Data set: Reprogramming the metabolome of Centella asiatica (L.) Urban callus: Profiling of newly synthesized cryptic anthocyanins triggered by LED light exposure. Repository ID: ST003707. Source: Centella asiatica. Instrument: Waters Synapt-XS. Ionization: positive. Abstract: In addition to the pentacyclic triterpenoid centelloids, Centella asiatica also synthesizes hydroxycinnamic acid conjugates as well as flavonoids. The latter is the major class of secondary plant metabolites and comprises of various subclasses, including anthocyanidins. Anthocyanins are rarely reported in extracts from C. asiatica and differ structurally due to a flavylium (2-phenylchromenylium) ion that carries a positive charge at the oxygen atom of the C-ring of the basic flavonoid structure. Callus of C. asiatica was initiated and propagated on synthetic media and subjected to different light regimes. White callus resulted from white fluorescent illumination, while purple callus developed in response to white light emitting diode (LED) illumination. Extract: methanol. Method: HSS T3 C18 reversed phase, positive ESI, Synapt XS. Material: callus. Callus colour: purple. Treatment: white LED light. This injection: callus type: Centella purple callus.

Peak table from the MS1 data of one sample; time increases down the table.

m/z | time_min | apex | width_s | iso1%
425.097 | 2.63 | 3.2e2 | 2 | -
248.095 | 2.63 | 2.9e2 | 3 | -
315.096 | 2.63 | 2.8e2 | 2 | -
214.063 | 2.63 | 2.7e2 | 2 | -
291.112 | 2.63 | 2.5e2 | 2 | -
280.121 | 2.63 | 2.2e2 | 4 | -
927.279 | 2.63 | 7.4e2 | 5 | -
189.055 | 2.63 | 3.7e2 | 3 | -
908.324 | 2.63 | 3.6e2 | 6 | -
600.231 | 2.63 | 2.7e2 | 9 | 58
359.118 | 2.63 | 2.6e2 | 4 | -
463.147 | 2.64 | 2.9e2 | 2 | -
335.085 | 2.64 | 5.5e2 | 8 | -
657.196 | 2.64 | 2.3e2 | 7 | 56
609.223 | 2.64 | 4.7e2 | 5 | 20
642.163 | 2.64 | 4.5e2 | 4 | -
927.294 | 2.65 | 7.3e2 | 1 | -
937.294 | 2.65 | 3.8e2 | 13 | -
609.234 | 2.65 | 3.3e2 | 1 | -
489.158 | 2.65 | 2.4e2 | 7 | -
250.084 | 2.65 | 7.6e2 | 3 | -
538.179 | 2.65 | 2.9e2 | 4 | -
616.205 | 2.65 | 2.6e2 | 7 | -
295.119 | 2.65 | 2.6e2 | 5 | -
907.321 | 2.65 | 7.5e2 | 7 | -
461.662 | 2.65 | 3.2e2 | 9 | -
315.158 | 2.65 | 3.2e2 | 6 | -
908.313 | 2.65 | 2.8e2 | 2 | -
617.197 | 2.65 | 2.8e2 | 5 | -
426.221 | 2.65 | 2.4e2 | 5 | -
454.226 | 2.66 | 2.9e2 | 2 | -
642.141 | 2.66 | 2.9e2 | 2 | -
928.264 | 2.66 | 2.8e2 | 2 | -
618.205 | 2.66 | 2.5e2 | 4 | -
354.308 | 2.66 | 2.3e2 | 1 | -
315.095 | 2.66 | 3.4e2 | 3 | -
937.256 | 2.66 | 3.0e2 | 4 | -
461.654 | 2.66 | 2.4e2 | 2 | -
560.227 | 2.67 | 5.5e2 | 4 | -
444.121 | 2.67 | 5.2e2 | 2 | -
